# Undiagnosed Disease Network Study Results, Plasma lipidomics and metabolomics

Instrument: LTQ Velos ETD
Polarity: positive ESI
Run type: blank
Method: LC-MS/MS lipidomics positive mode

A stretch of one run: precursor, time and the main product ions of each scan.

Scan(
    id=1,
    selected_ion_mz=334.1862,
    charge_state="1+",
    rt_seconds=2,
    msms={97.107: 123, 101.117: 196, 109.092: 96, 111.131: 116, 113.091: 234, 115.058: 118, 123.093: 92, 125.056: 75, 149.114: 151, 157.132: 155, 167.139: 82, 169.095: 258, 171.042: 262, 271.231: 77, 299.050: 160, 316.231: 390, 317.209: 999, 334.186: 460}
)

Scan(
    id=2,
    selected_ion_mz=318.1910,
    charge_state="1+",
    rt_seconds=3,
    msms={95.100: 56, 97.070: 122, 99.012: 183, 101.062: 69, 109.031: 53, 113.074: 61, 115.039: 72, 123.030: 36, 125.031: 44, 127.093: 47, 141.101: 43, 157.017: 356, 169.090: 116, 183.168: 37, 242.971: 108, 283.104: 95, 299.961: 58, 301.122: 999}
)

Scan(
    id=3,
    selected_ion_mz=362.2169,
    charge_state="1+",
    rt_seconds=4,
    msms={97.031: 119, 99.058: 152, 101.087: 103, 111.077: 59, 113.009: 137, 115.100: 52, 123.104: 78, 139.129: 44, 141.055: 57, 156.974: 104, 232.177: 65, 243.103: 36, 285.150: 37, 302.284: 77, 317.200: 38, 327.220: 115, 344.385: 308, 345.116: 999}
)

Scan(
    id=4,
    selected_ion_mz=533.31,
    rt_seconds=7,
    msms={255.170: 87, 343.260: 88, 345.157: 85, 403.281: 177, 413.281: 104, 435.000: 189, 445.370: 170, 457.345: 88, 459.238: 136, 473.251: 252, 475.299: 184, 489.318: 115, 498.299: 210, 515.271: 894, 516.306: 593, 521.853: 136, 524.881: 999, 527.532: 175}
)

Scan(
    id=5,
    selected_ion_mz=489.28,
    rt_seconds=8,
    msms={255.137: 92, 269.095: 84, 283.180: 93, 299.110: 76, 357.305: 82, 359.219: 157, 369.275: 81, 389.251: 72, 391.031: 87, 401.053: 130, 429.282: 172, 431.199: 117, 443.091: 72, 445.277: 99, 454.235: 169, 471.189: 666, 472.202: 587, 480.776: 999}
)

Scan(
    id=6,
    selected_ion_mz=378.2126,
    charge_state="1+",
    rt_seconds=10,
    msms={97.103: 377, 99.013: 634, 101.082: 381, 111.144: 190, 113.096: 321, 115.077: 346, 123.063: 235, 125.079: 129, 137.080: 121, 157.052: 666, 159.148: 161, 231.135: 154, 248.167: 259, 318.146: 115, 343.209: 277, 359.676: 168, 360.278: 637, 361.155: 999}
)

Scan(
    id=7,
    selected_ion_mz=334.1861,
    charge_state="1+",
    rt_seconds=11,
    msms={99.085: 203, 109.062: 76, 111.089: 83, 113.069: 216, 115.125: 212, 131.103: 85, 149.066: 79, 157.112: 152, 167.146: 143, 169.131: 278, 171.082: 183, 204.191: 70, 215.177: 147, 267.174: 61, 298.332: 88, 299.163: 279, 316.153: 507, 317.092: 999}
)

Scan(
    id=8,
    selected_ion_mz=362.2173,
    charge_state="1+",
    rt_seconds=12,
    msms={97.053: 91, 99.077: 208, 101.085: 133, 111.138: 86, 115.064: 113, 123.037: 78, 139.159: 47, 157.100: 130, 181.094: 53, 264.050: 46, 285.113: 48, 287.173: 49, 299.237: 69, 302.083: 71, 317.245: 53, 327.172: 168, 344.412: 292, 345.185: 999}
)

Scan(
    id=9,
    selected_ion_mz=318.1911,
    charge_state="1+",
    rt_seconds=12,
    msms={95.109: 39, 97.068: 127, 99.063: 159, 101.062: 50, 109.059: 70, 113.111: 45, 115.053: 59, 125.071: 36, 127.111: 44, 141.063: 36, 155.192: 34, 157.053: 366, 169.073: 107, 183.119: 33, 243.102: 51, 283.111: 96, 300.145: 100, 301.159: 999}
)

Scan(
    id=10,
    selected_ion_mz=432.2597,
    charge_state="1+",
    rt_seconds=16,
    msms={123.052: 54, 141.118: 57, 285.152: 46, 303.282: 52, 320.985: 105, 329.237: 45, 345.175: 62, 371.178: 49, 373.228: 119, 375.024: 59, 382.415: 61, 387.239: 46, 389.155: 71, 397.405: 101, 398.306: 120, 415.238: 704, 416.257: 999, 424.704: 56}
)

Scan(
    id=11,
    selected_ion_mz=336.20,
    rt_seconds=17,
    msms={97.070: 62, 101.089: 84, 115.083: 149, 123.157: 75, 138.136: 66, 157.011: 68, 248.266: 134, 249.174: 63, 274.318: 69, 276.334: 141, 278.178: 95, 290.218: 75, 292.154: 74, 294.263: 85, 300.193: 88, 301.161: 160, 318.227: 999, 319.130: 507}
)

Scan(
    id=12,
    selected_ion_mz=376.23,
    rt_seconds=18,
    msms={97.103: 136, 99.084: 377, 111.131: 58, 113.045: 70, 115.134: 60, 123.146: 70, 139.154: 34, 141.181: 45, 157.069: 485, 169.143: 82, 299.169: 81, 301.108: 35, 313.344: 38, 316.320: 40, 341.131: 428, 358.425: 230, 359.212: 999, 376.226: 154}
)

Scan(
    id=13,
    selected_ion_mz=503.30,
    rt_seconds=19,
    msms={264.296: 266, 265.254: 105, 286.252: 101, 371.308: 107, 373.322: 189, 383.188: 236, 405.038: 214, 415.249: 127, 429.348: 95, 443.272: 154, 445.263: 126, 457.286: 99, 459.432: 143, 467.216: 94, 468.325: 236, 485.209: 999, 486.271: 684, 494.930: 156}
)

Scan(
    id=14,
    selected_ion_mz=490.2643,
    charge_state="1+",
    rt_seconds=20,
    msms={123.162: 84, 157.116: 66, 291.146: 71, 361.229: 186, 391.306: 102, 393.246: 96, 403.252: 184, 419.151: 67, 429.333: 85, 431.258: 230, 433.287: 179, 445.230: 123, 447.327: 126, 455.516: 71, 456.351: 145, 473.238: 999, 474.254: 608, 482.074: 70}
)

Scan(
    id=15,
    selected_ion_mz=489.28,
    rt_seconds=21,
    msms={255.099: 83, 269.170: 106, 299.074: 111, 356.984: 115, 359.263: 125, 369.211: 141, 391.052: 138, 401.164: 182, 429.225: 155, 431.427: 128, 438.309: 81, 443.442: 106, 445.313: 83, 454.363: 211, 471.270: 786, 472.235: 644, 478.046: 81, 480.906: 999}
)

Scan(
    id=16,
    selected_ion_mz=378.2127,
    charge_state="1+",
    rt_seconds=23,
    msms={95.113: 133, 97.072: 460, 99.023: 650, 101.128: 198, 110.982: 183, 113.069: 279, 115.041: 431, 123.132: 217, 141.054: 307, 142.131: 114, 157.061: 698, 231.074: 111, 248.194: 408, 318.228: 180, 327.249: 128, 343.146: 283, 360.189: 789, 361.166: 999}
)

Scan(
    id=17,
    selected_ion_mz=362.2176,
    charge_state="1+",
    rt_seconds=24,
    msms={99.132: 133, 101.124: 47, 111.060: 51, 113.097: 111, 115.156: 73, 123.079: 50, 157.153: 77, 232.277: 64, 285.159: 46, 299.324: 38, 302.285: 36, 303.113: 40, 305.159: 33, 311.256: 31, 326.285: 40, 327.192: 80, 344.249: 200, 345.273: 999}
)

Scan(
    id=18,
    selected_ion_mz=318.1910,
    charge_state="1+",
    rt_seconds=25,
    msms={95.117: 40, 97.120: 116, 99.043: 163, 101.082: 65, 109.052: 54, 113.128: 44, 115.037: 56, 127.030: 49, 141.064: 45, 143.087: 31, 155.176: 36, 157.017: 349, 165.196: 33, 169.154: 86, 183.149: 32, 243.078: 56, 283.121: 98, 301.090: 999}
)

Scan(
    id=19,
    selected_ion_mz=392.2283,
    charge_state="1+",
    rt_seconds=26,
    msms={99.110: 242, 101.114: 91, 111.083: 75, 113.056: 219, 115.095: 75, 123.146: 83, 127.089: 86, 141.154: 74, 149.078: 79, 157.077: 225, 171.027: 75, 262.223: 85, 329.145: 62, 341.271: 92, 357.239: 312, 374.208: 518, 375.185: 999, 392.228: 622}
)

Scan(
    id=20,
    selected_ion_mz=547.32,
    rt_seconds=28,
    msms={273.197: 132, 357.132: 154, 387.025: 135, 417.338: 575, 427.211: 255, 449.067: 223, 459.304: 245, 473.211: 177, 487.054: 318, 489.278: 296, 501.324: 135, 503.315: 187, 511.471: 186, 512.297: 577, 528.762: 612, 529.428: 974, 530.266: 999, 538.805: 174}
)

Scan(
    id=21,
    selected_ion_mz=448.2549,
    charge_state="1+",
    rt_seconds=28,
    msms={97.063: 118, 99.036: 124, 109.018: 86, 111.039: 70, 113.043: 107, 115.093: 117, 123.121: 157, 141.055: 140, 157.106: 119, 169.164: 200, 187.063: 66, 204.140: 79, 318.198: 283, 371.225: 153, 381.192: 82, 413.192: 347, 430.397: 249, 431.203: 999}
)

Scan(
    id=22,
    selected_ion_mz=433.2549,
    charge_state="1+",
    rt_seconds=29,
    msms={99.048: 173, 109.136: 71, 111.097: 76, 113.118: 124, 123.088: 114, 125.100: 74, 139.093: 68, 141.063: 110, 155.138: 71, 157.030: 161, 169.030: 72, 304.242: 69, 357.191: 88, 399.147: 437, 415.411: 106, 416.320: 341, 417.207: 999, 433.254: 786}
)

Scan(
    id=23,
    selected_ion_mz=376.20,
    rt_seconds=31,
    msms={97.099: 111, 99.044: 363, 101.102: 53, 109.137: 35, 111.081: 74, 113.101: 96, 123.058: 74, 139.020: 39, 141.145: 49, 157.037: 506, 169.147: 88, 171.049: 40, 299.137: 60, 313.316: 32, 325.311: 37, 341.176: 468, 358.353: 249, 359.224: 999}
)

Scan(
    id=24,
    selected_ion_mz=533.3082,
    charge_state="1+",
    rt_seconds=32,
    msms={329.203: 106, 343.300: 116, 345.176: 123, 403.339: 257, 413.148: 90, 435.124: 123, 445.212: 189, 459.298: 93, 473.279: 232, 475.239: 190, 489.392: 105, 497.329: 118, 498.278: 151, 515.319: 746, 516.380: 605, 521.913: 85, 524.803: 999, 525.444: 116}
)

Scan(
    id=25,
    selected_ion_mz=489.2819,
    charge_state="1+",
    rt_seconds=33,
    msms={123.132: 86, 255.164: 78, 283.158: 86, 329.206: 98, 357.202: 150, 359.291: 142, 369.272: 87, 385.265: 71, 391.105: 99, 401.317: 142, 429.271: 93, 431.232: 162, 445.289: 128, 454.327: 145, 471.407: 637, 472.344: 684, 480.895: 999, 483.679: 123}
)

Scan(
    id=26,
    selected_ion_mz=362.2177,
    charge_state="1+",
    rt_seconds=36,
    msms={99.050: 163, 101.085: 131, 111.100: 37, 113.097: 107, 115.075: 65, 123.088: 71, 137.069: 42, 157.093: 116, 181.080: 35, 232.232: 49, 243.198: 33, 302.305: 51, 317.353: 38, 326.371: 50, 327.276: 119, 343.417: 49, 344.275: 205, 345.155: 999}
)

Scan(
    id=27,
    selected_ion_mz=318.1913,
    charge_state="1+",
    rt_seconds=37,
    msms={97.082: 124, 99.062: 165, 101.105: 64, 109.085: 49, 113.117: 58, 115.047: 69, 127.082: 45, 141.151: 51, 155.189: 38, 157.084: 378, 165.197: 46, 169.161: 88, 183.170: 39, 203.106: 39, 243.050: 80, 283.139: 124, 300.339: 104, 301.176: 999}
)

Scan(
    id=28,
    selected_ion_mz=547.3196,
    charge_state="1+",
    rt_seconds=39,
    msms={343.163: 84, 357.211: 78, 359.265: 100, 361.350: 100, 417.132: 391, 427.336: 136, 447.132: 86, 449.096: 242, 459.221: 148, 473.356: 89, 487.170: 259, 489.172: 187, 503.237: 85, 511.124: 122, 512.212: 304, 529.147: 999, 530.263: 658, 547.319: 995}
)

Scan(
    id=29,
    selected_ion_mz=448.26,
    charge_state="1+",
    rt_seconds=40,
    msms={97.076: 110, 99.042: 117, 109.094: 97, 111.046: 76, 113.137: 102, 115.065: 166, 123.037: 128, 141.036: 74, 157.135: 136, 169.127: 239, 187.133: 97, 318.152: 276, 371.305: 142, 381.321: 73, 388.278: 94, 413.227: 265, 430.436: 260, 431.257: 999}
)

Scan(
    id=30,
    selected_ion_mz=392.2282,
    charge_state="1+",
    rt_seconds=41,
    msms={97.096: 216, 99.027: 266, 111.143: 132, 113.116: 275, 115.074: 115, 123.080: 145, 148.987: 128, 157.089: 324, 171.133: 133, 185.087: 102, 262.209: 106, 329.072: 155, 332.236: 127, 357.159: 364, 373.367: 118, 374.253: 716, 375.211: 999, 392.229: 711}
)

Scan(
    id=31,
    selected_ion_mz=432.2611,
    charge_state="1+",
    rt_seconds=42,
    msms={99.086: 34, 123.131: 47, 303.251: 33, 313.112: 42, 319.234: 46, 321.144: 57, 322.989: 38, 334.973: 34, 345.296: 80, 373.323: 151, 375.173: 69, 387.302: 102, 389.286: 45, 397.270: 74, 398.295: 158, 415.247: 594, 416.226: 999, 416.974: 34}
)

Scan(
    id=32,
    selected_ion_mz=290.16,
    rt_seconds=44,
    msms={169.071: 75, 185.092: 27, 215.146: 11, 227.075: 173, 245.173: 12, 255.190: 39, 271.297: 18, 273.077: 999}
)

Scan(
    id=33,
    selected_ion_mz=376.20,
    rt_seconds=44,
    msms={97.085: 98, 99.068: 345, 113.153: 101, 115.099: 55, 123.097: 62, 139.078: 39, 153.153: 38, 157.067: 597, 169.133: 70, 185.053: 42, 215.167: 39, 299.222: 60, 301.242: 39, 316.211: 56, 341.135: 394, 357.226: 43, 358.330: 160, 359.173: 999}
)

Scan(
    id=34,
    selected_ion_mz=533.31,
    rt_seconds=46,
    msms={273.139: 100, 343.238: 134, 345.177: 98, 403.299: 303, 413.177: 115, 419.245: 118, 435.140: 130, 445.239: 132, 457.351: 102, 473.183: 284, 475.193: 170, 489.415: 118, 498.274: 237, 515.266: 809, 516.265: 577, 521.999: 120, 524.815: 999, 525.464: 127}
)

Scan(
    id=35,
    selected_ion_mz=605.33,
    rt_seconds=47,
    msms={245.182: 198, 273.201: 141, 289.297: 210, 417.284: 226, 447.158: 140, 475.255: 711, 485.342: 152, 501.370: 198, 505.170: 167, 507.155: 275, 545.390: 335, 547.421: 305, 561.256: 274, 569.313: 144, 570.349: 295, 586.712: 562, 587.472: 999, 588.351: 577}
)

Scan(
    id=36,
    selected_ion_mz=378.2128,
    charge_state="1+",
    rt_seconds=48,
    msms={99.061: 672, 101.090: 420, 111.135: 163, 113.040: 494, 115.131: 453, 123.112: 222, 137.151: 161, 141.115: 288, 142.181: 140, 157.106: 735, 165.087: 118, 248.275: 324, 256.823: 171, 318.243: 115, 342.246: 130, 343.261: 414, 360.141: 833, 361.240: 999}
)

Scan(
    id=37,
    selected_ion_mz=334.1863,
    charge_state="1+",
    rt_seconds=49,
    msms={97.091: 266, 101.055: 267, 109.071: 136, 111.001: 96, 113.077: 175, 115.109: 172, 123.129: 174, 149.006: 135, 157.128: 167, 167.078: 149, 169.074: 237, 171.097: 234, 215.102: 123, 257.309: 91, 274.225: 121, 299.222: 130, 316.218: 500, 317.169: 999}
)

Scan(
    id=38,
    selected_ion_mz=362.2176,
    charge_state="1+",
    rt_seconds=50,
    msms={97.068: 104, 99.102: 157, 101.060: 116, 111.066: 41, 113.039: 84, 115.150: 68, 123.147: 80, 157.124: 124, 181.219: 74, 215.203: 37, 232.203: 62, 243.044: 36, 285.214: 44, 295.289: 37, 302.074: 70, 327.208: 136, 344.116: 249, 345.151: 999}
)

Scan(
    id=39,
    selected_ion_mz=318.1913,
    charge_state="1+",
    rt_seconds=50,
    msms={97.075: 114, 99.055: 172, 109.142: 59, 111.095: 30, 113.074: 57, 115.075: 77, 125.067: 38, 127.128: 38, 141.058: 34, 143.134: 28, 155.090: 38, 157.053: 310, 165.094: 34, 169.094: 85, 183.071: 31, 243.030: 83, 283.130: 78, 301.077: 999}
)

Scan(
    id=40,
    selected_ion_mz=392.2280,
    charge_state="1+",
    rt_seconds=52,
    msms={97.067: 178, 99.073: 234, 101.047: 79, 111.109: 124, 113.031: 258, 115.045: 136, 123.039: 96, 127.062: 88, 149.086: 83, 157.062: 260, 171.165: 100, 262.163: 99, 329.132: 76, 341.180: 100, 357.171: 331, 374.166: 629, 375.178: 999, 392.233: 612}
)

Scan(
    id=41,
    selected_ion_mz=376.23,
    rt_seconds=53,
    msms={97.133: 84, 99.040: 311, 109.144: 37, 113.077: 53, 115.133: 45, 123.054: 59, 125.043: 36, 139.121: 32, 141.161: 36, 157.047: 366, 169.088: 67, 171.081: 34, 299.140: 74, 313.301: 45, 316.253: 38, 331.305: 34, 341.229: 264, 359.075: 999}
)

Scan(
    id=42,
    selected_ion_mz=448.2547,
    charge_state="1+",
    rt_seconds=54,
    msms={97.042: 127, 99.004: 168, 111.113: 84, 113.022: 126, 115.067: 229, 123.056: 101, 125.106: 82, 141.057: 113, 157.047: 161, 169.095: 278, 187.174: 94, 318.154: 398, 371.276: 184, 385.239: 106, 413.050: 380, 429.512: 88, 430.344: 335, 431.244: 999}
)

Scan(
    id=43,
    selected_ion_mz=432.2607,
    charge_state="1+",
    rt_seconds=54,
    msms={303.191: 83, 313.363: 58, 321.067: 69, 323.026: 49, 335.190: 45, 345.245: 85, 356.241: 48, 369.234: 42, 373.190: 145, 375.300: 85, 382.263: 45, 387.309: 69, 389.382: 47, 397.323: 74, 398.305: 113, 414.669: 111, 415.356: 584, 416.237: 999}
)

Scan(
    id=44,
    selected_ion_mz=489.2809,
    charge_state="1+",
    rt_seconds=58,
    msms={123.152: 67, 341.172: 70, 359.255: 98, 369.177: 84, 391.006: 106, 401.289: 137, 412.476: 92, 429.309: 133, 431.295: 78, 443.368: 61, 445.309: 92, 453.277: 83, 454.228: 178, 471.127: 999, 472.263: 627, 478.181: 68, 480.190: 134, 480.802: 722}
)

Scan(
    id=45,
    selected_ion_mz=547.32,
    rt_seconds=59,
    msms={267.115: 101, 319.291: 113, 357.290: 88, 359.234: 85, 417.246: 372, 449.131: 129, 459.137: 166, 470.205: 101, 487.333: 254, 489.334: 156, 501.493: 97, 503.406: 133, 511.481: 80, 512.411: 276, 528.672: 349, 529.409: 999, 530.270: 689, 538.717: 105}
)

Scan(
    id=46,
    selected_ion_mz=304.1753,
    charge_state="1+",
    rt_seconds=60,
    msms={97.064: 45, 99.043: 95, 101.076: 30, 111.134: 41, 113.085: 53, 137.137: 39, 141.109: 40, 157.125: 31, 159.058: 31, 169.200: 79, 215.158: 145, 227.166: 44, 229.258: 26, 241.206: 36, 244.230: 26, 268.986: 169, 286.168: 183, 287.120: 999}
)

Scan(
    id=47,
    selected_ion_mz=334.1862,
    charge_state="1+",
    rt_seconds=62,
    msms={97.096: 268, 99.134: 142, 113.056: 129, 115.089: 190, 123.139: 64, 125.110: 45, 131.138: 44, 149.149: 86, 157.157: 162, 167.146: 167, 169.134: 143, 171.104: 134, 204.165: 74, 215.242: 75, 274.222: 75, 299.255: 108, 316.258: 360, 317.204: 999}
)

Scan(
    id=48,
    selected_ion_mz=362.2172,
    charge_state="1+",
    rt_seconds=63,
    msms={95.113: 41, 97.105: 134, 99.089: 168, 111.145: 48, 113.141: 164, 115.139: 76, 123.153: 65, 141.133: 34, 153.128: 39, 157.073: 140, 215.110: 63, 232.218: 55, 285.105: 58, 302.305: 53, 317.247: 50, 327.185: 113, 344.215: 282, 345.169: 999}
)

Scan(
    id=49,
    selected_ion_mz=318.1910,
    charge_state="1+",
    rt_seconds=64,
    msms={95.121: 43, 97.062: 118, 99.048: 164, 101.094: 48, 109.064: 45, 113.109: 52, 115.149: 55, 123.137: 28, 125.059: 39, 127.152: 47, 137.059: 34, 155.103: 38, 157.031: 288, 169.079: 86, 203.125: 37, 243.018: 76, 283.156: 101, 301.099: 999}
)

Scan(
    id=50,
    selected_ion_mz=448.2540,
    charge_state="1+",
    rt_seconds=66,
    msms={97.043: 96, 99.022: 140, 100.989: 90, 109.025: 84, 111.024: 95, 113.088: 98, 115.044: 147, 123.091: 126, 125.061: 76, 141.007: 101, 157.092: 132, 169.036: 214, 186.983: 81, 318.187: 282, 371.143: 141, 413.190: 280, 430.134: 315, 431.198: 999}
)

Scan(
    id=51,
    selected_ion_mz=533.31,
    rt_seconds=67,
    msms={343.296: 71, 401.283: 65, 403.260: 189, 413.171: 80, 419.259: 66, 435.086: 125, 445.294: 140, 459.240: 161, 473.170: 280, 475.256: 120, 489.019: 82, 498.300: 286, 514.618: 65, 515.318: 540, 516.316: 553, 522.005: 130, 524.860: 999, 533.314: 981}
)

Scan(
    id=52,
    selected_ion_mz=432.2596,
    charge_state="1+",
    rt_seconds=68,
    msms={111.120: 42, 279.222: 40, 303.203: 41, 319.116: 53, 335.169: 51, 345.307: 80, 356.250: 42, 359.116: 44, 373.207: 140, 375.132: 64, 382.343: 56, 387.243: 62, 389.213: 79, 397.320: 100, 398.220: 147, 414.393: 65, 415.278: 706, 416.189: 999}
)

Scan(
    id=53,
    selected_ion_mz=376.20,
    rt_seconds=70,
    msms={97.029: 119, 99.037: 304, 101.054: 41, 111.140: 68, 113.102: 91, 115.050: 83, 123.106: 78, 141.117: 65, 157.073: 526, 169.148: 85, 171.135: 45, 299.195: 72, 301.118: 50, 313.194: 40, 316.227: 72, 341.128: 416, 358.341: 220, 359.182: 999}
)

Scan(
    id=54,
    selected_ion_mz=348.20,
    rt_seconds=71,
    msms={99.103: 57, 113.056: 114, 141.108: 53, 155.154: 41, 165.096: 35, 169.149: 82, 229.264: 47, 271.237: 37, 285.152: 97, 288.137: 51, 290.298: 38, 297.280: 45, 303.206: 47, 304.221: 47, 312.224: 66, 313.160: 335, 330.235: 347, 331.185: 999}
)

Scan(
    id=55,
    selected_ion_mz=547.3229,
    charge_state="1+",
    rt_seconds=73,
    msms={341.205: 124, 405.272: 110, 417.300: 427, 447.246: 144, 449.110: 238, 459.303: 220, 471.228: 183, 487.251: 523, 489.194: 257, 503.314: 234, 511.477: 160, 512.280: 357, 515.400: 97, 528.692: 289, 529.459: 999, 530.283: 858, 536.368: 99, 538.893: 186}
)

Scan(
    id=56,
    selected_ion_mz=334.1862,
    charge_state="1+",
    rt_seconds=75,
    msms={97.121: 238, 99.029: 172, 101.019: 305, 111.103: 148, 113.101: 228, 115.108: 304, 127.146: 116, 149.089: 171, 153.001: 117, 157.097: 182, 167.137: 146, 169.148: 400, 171.082: 338, 215.128: 187, 274.191: 111, 299.238: 242, 316.272: 589, 317.137: 999}
)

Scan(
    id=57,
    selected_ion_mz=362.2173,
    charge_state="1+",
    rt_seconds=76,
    msms={95.092: 36, 97.103: 108, 99.061: 189, 101.048: 125, 111.138: 63, 115.143: 59, 123.110: 85, 139.076: 44, 141.057: 51, 157.107: 129, 181.228: 51, 232.182: 50, 302.265: 58, 317.110: 42, 327.185: 143, 343.300: 39, 344.300: 287, 345.181: 999}
)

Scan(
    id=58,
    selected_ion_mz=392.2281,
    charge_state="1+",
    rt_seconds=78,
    msms={97.096: 128, 99.103: 175, 101.037: 64, 109.100: 78, 111.059: 133, 113.023: 286, 115.042: 118, 123.106: 122, 149.076: 84, 157.006: 242, 262.200: 79, 329.300: 76, 332.161: 95, 341.168: 74, 357.162: 232, 373.347: 70, 374.236: 541, 375.158: 999}
)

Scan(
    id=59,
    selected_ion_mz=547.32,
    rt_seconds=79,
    msms={229.263: 134, 359.228: 158, 401.157: 112, 417.179: 388, 427.260: 129, 433.047: 114, 449.075: 180, 459.264: 241, 487.336: 284, 488.754: 125, 489.391: 179, 501.460: 123, 511.196: 121, 512.251: 434, 528.636: 435, 529.367: 999, 530.230: 704, 538.868: 135}
)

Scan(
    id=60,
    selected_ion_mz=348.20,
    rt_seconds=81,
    msms={97.124: 53, 99.039: 87, 109.074: 47, 113.059: 95, 115.066: 63, 125.132: 46, 127.142: 53, 155.153: 56, 157.013: 57, 169.150: 104, 178.138: 56, 271.193: 57, 285.276: 54, 297.247: 50, 313.153: 211, 330.240: 437, 331.142: 999, 348.205: 632}
)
